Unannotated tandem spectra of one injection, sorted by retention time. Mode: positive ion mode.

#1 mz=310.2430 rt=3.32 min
-----
	167.0592,3
	192.8731,4
	209.8793,100
	210.8693,2
	210.8856,16
	211.8774,8
	227.8853,20
	228.8955,5
	229.1067,5
	245.9040,4
	250.9083,8
	258.8910,3
-----

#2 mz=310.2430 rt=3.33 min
-----
	158.1042,3
	167.0634,4
	192.8743,5
	209.8780,100
	209.9540,4
	210.8826,15
	211.8775,10
	227.8912,29
	227.9125,4
	228.8862,2
	229.8895,4
	245.9002,2
-----

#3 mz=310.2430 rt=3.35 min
-----
	147.1215,3
	167.0668,3
	174.1357,5
	209.8780,100
	210.8828,23
	211.8726,7
	211.8866,3
	227.8893,28
	228.8899,5
	229.8900,3
	245.9032,2
	246.8988,2
	250.9053,5
-----

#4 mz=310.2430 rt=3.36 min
-----
	167.0653,3
	192.8798,2
	209.8781,100
	210.8785,14
	211.8664,5
	211.8874,2
	227.8895,19
	228.8898,4
	229.8975,2
	250.9050,7
	268.9084,3
-----

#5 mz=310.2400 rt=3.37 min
-----
	192.8732,5
	209.8774,100
	210.8844,14
	211.8776,6
	211.8946,2
	222.1181,5
	227.8900,33
	228.9010,3
	229.8892,2
	245.9006,10
	250.9081,6
-----

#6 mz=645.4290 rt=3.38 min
-----
	215.0934,10
	217.1079,4
	259.1205,25
	261.1390,5
	303.1470,46
	304.1388,3
	304.1556,3
	305.1605,8
	347.1718,38
	348.1750,7
	349.1888,6
	391.1974,3
	392.2022,3
	435.2262,17
	436.2264,3
	453.3288,2
	497.3343,3
	645.4241,100
-----

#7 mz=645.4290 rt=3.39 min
-----
	174.1370,3
	215.0938,4
	259.1187,36
	260.1240,8
	261.1269,4
	261.1431,4
	303.1475,24
	304.1517,6
	305.1604,8
	347.1760,26
	348.1797,6
	391.1948,22
	393.2174,3
	435.2244,21
	436.2295,6
	453.3229,3
	541.3717,3
	645.4293,100
-----

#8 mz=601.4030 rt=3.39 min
-----
	171.0664,4
	215.0914,17
	217.1081,5
	259.1210,58
	260.1277,5
	261.1311,14
	262.1360,2
	273.1752,2
	303.1462,71
	304.1545,6
	305.1609,14
	347.1754,4
	349.9594,2
	365.2642,2
	383.8413,3
	391.2029,12
	409.2966,3
	601.4020,100
-----

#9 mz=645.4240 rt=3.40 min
-----
	154.1227,4
	158.1201,2
	215.0947,3
	217.1088,3
	259.1201,15
	261.1406,8
	303.1473,32
	304.1539,3
	305.1598,10
	347.1736,16
	349.1891,3
	355.0882,2
	391.1981,34
	392.2134,5
	393.2007,3
	435.2305,43
	436.2262,6
	645.4255,100
-----

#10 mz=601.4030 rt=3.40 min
-----
	195.0872,2
	215.0932,20
	217.1141,8
	259.1199,46
	260.1184,12
	261.1351,9
	273.0482,3
	303.1487,55
	304.1507,2
	305.1629,8
	333.3538,2
	347.1740,10
	349.1925,2
	391.2034,14
	392.2019,6
	453.3324,7
	454.3190,3
	601.4019,100
-----

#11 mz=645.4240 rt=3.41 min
-----
	215.0872,3
	259.1214,12
	303.1291,5
	303.1446,21
	347.1750,13
	391.1984,31
	392.1835,3
	392.1978,2
	392.2115,3
	392.6828,3
	393.2151,9
	435.2284,50
	436.2120,3
	436.2216,5
	436.2431,5
	437.2336,3
	490.6849,2
	645.4264,100
-----

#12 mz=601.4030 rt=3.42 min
-----
	173.0862,4
	259.1215,44
	261.1378,10
	299.3136,6
	303.1502,38
	304.1467,5
	305.1607,11
	347.1731,30
	348.1777,6
	376.1099,7
	378.1039,11
	391.1984,37
	391.3152,4
	392.2122,6
	431.2624,4
	541.3899,4
	541.7241,5
	601.4022,100
-----

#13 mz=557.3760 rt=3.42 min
-----
	171.0680,16
	212.8717,4
	215.0933,28
	217.1114,27
	259.1210,85
	260.1252,18
	261.1376,19
	303.1360,4
	303.1531,7
	312.2851,5
	347.1732,41
	348.1836,9
	412.4357,5
	439.0295,4
	453.3332,4
	485.7737,9
	493.0164,4
	557.3751,100
-----

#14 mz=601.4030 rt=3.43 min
-----
	171.0610,3
	215.0958,18
	217.1099,4
	259.1203,31
	261.1347,4
	285.1917,4
	303.1432,56
	347.1761,66
	348.1834,6
	349.1823,19
	376.1048,28
	377.0985,6
	378.0964,9
	391.1979,62
	392.1999,18
	393.2131,7
	426.2807,4
	601.4020,100
-----

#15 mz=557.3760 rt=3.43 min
-----
	112.0529,4
	171.0748,7
	173.0862,7
	215.0874,12
	215.1008,11
	216.1030,5
	217.0967,5
	217.1087,12
	259.1228,84
	260.1257,18
	261.1353,25
	262.1378,5
	303.1447,13
	347.1733,39
	349.1918,6
	443.6695,12
	487.7565,4
	557.3801,100
-----

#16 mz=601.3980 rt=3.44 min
-----
	167.9857,7
	183.9362,5
	250.9678,7
	259.1204,10
	303.1464,9
	305.1549,4
	347.1748,38
	349.1930,14
	369.1509,5
	376.1040,57
	377.1018,24
	378.1002,11
	385.0504,6
	391.1997,86
	392.2144,8
	393.1949,5
	394.2127,8
	601.3995,100
-----

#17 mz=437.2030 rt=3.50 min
-----
	77.0726,6
	116.0656,13
	147.0830,8
	164.1107,6
	174.1298,6
	184.1189,12
	200.9464,7
	219.1201,6
	244.8336,18
	246.9165,6
	262.2589,8
	301.8593,8
	303.1214,18
	320.1197,8
	329.2097,6
	337.8114,7
	344.1786,7
	437.2037,100
-----

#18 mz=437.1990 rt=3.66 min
-----
	112.0812,4
	120.0571,3
	131.0891,5
	168.0036,3
	170.0809,3
	198.1389,4
	202.9500,4
	243.1212,3
	276.9075,3
	294.0937,4
	300.2189,6
	303.1206,14
	306.0898,3
	336.8788,4
	345.8132,5
	368.3596,3
	372.2546,4
	437.1996,100
-----

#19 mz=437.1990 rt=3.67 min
-----
	83.0535,7
	91.0673,6
	108.0919,6
	128.0447,19
	145.0886,8
	158.1054,37
	174.1321,12
	200.0531,6
	211.0461,13
	239.0190,5
	249.0843,5
	255.1423,5
	269.2407,8
	303.1260,5
	310.8183,5
	366.3043,11
	419.2061,11
	437.1994,100
-----

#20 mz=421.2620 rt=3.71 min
-----
	83.0483,10
	88.0221,5
	110.0589,7
	121.0684,5
	158.1002,13
	186.1271,5
	192.0449,6
	193.0655,5
	193.9845,5
	198.1337,5
	234.0176,9
	329.9833,5
	334.8616,6
	336.8977,18
	347.8174,18
	388.0663,23
	389.0833,6
	421.2650,100
-----

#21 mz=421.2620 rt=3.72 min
-----
	95.0906,3
	119.0876,3
	137.0234,3
	144.0606,3
	149.1007,4
	160.1163,15
	169.9789,11
	235.1417,3
	263.9785,3
	322.0700,3
	348.2325,3
	356.2491,3
	370.0506,3
	388.0556,6
	388.0819,3
	389.0792,3
	418.4497,10
	421.2635,100
-----

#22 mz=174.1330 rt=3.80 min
-----
	91.0573,33
	115.0594,5
	116.0648,8
	117.0490,8
	117.0596,41
	117.0791,9
	118.0679,18
	127.0582,17
	130.0690,31
	132.0834,17
	142.0791,5
	143.0782,12
	144.0844,100
	144.9055,8
	145.0889,19
	157.0885,6
	158.0992,14
	159.1050,7
-----

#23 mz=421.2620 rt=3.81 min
-----
	95.0913,3
	112.0332,3
	115.0774,3
	120.9638,2
	134.1007,2
	167.0842,2
	184.0744,3
	186.1173,2
	188.1204,2
	194.1482,4
	273.1837,3
	280.1490,2
	298.7661,3
	328.9514,3
	330.0328,2
	388.0696,11
	394.2625,2
	421.2620,100
-----

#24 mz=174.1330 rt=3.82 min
-----
	89.0458,5
	91.0575,31
	103.0582,13
	106.0683,21
	115.0577,20
	117.0634,100
	118.0660,11
	127.0609,16
	130.0704,27
	131.0661,5
	131.0744,18
	132.0849,21
	143.0755,30
	144.0858,73
	145.0936,11
	157.0890,6
	158.0990,59
	159.1108,15
-----

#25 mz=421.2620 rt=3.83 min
-----
	113.1121,4
	121.0706,3
	123.0126,3
	129.0818,3
	170.0992,3
	186.1232,3
	188.1391,14
	192.0454,3
	287.1561,5
	288.1751,3
	317.9846,3
	321.0761,11
	329.2035,7
	331.9806,3
	347.8203,5
	380.1919,3
	388.0771,3
	421.2661,100
-----

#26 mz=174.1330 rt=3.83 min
-----
	77.0416,17
	91.0561,27
	91.0640,7
	106.0684,16
	106.8771,7
	115.0594,13
	117.0627,39
	118.0691,13
	127.0568,13
	130.0677,45
	132.0835,23
	143.0756,29
	144.0870,100
	145.0939,9
	146.1044,6
	146.1898,10
	157.0921,9
	158.0984,42
-----

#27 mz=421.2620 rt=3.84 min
-----
	81.0709,4
	93.0745,7
	94.0461,6
	147.0793,4
	152.0317,4
	178.0087,11
	179.1458,5
	199.1425,5
	226.1651,4
	241.0929,4
	258.0699,5
	263.9877,4
	308.1865,5
	326.0886,5
	330.0056,5
	345.0059,17
	388.0566,4
	421.2653,100
-----

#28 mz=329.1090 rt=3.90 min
-----
	108.0218,16
	132.0597,10
	133.0686,16
	136.0192,13
	209.8788,100
	210.8741,25
	211.8731,17
	227.8854,31
	228.8898,19
	229.8875,9
	240.0854,12
	245.8965,9
	268.0778,61
	268.1054,13
	285.0814,8
	296.0748,20
	314.0745,9
	329.1072,13
-----

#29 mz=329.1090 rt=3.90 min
-----
	108.0245,34
	132.0606,20
	133.0695,16
	135.0471,7
	136.0179,25
	209.8771,100
	210.8835,23
	211.8780,11
	227.8896,40
	228.8918,10
	229.8906,11
	268.0772,85
	269.0766,14
	271.0710,20
	284.0661,8
	296.0773,41
	297.0749,9
	314.0787,21
-----

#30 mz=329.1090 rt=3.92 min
-----
	108.0236,15
	132.0585,19
	133.0687,36
	135.0475,15
	153.0698,8
	162.8814,7
	192.8707,7
	209.8793,100
	210.8803,29
	211.8744,24
	227.8894,20
	228.8926,27
	229.8850,18
	240.0832,20
	268.0759,69
	269.0864,15
	296.0750,21
	313.0761,6
-----

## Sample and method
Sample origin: Bacillus velezensis
Mass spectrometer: Xevo G2 Q-Tof
Preparation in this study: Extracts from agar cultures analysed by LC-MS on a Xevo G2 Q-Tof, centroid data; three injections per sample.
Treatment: monoculture (no co-culture partner)
Medium: PDA
Study: Cocultivos B. velezensis contra patogenos B. glumae, G. graminis y R. solani
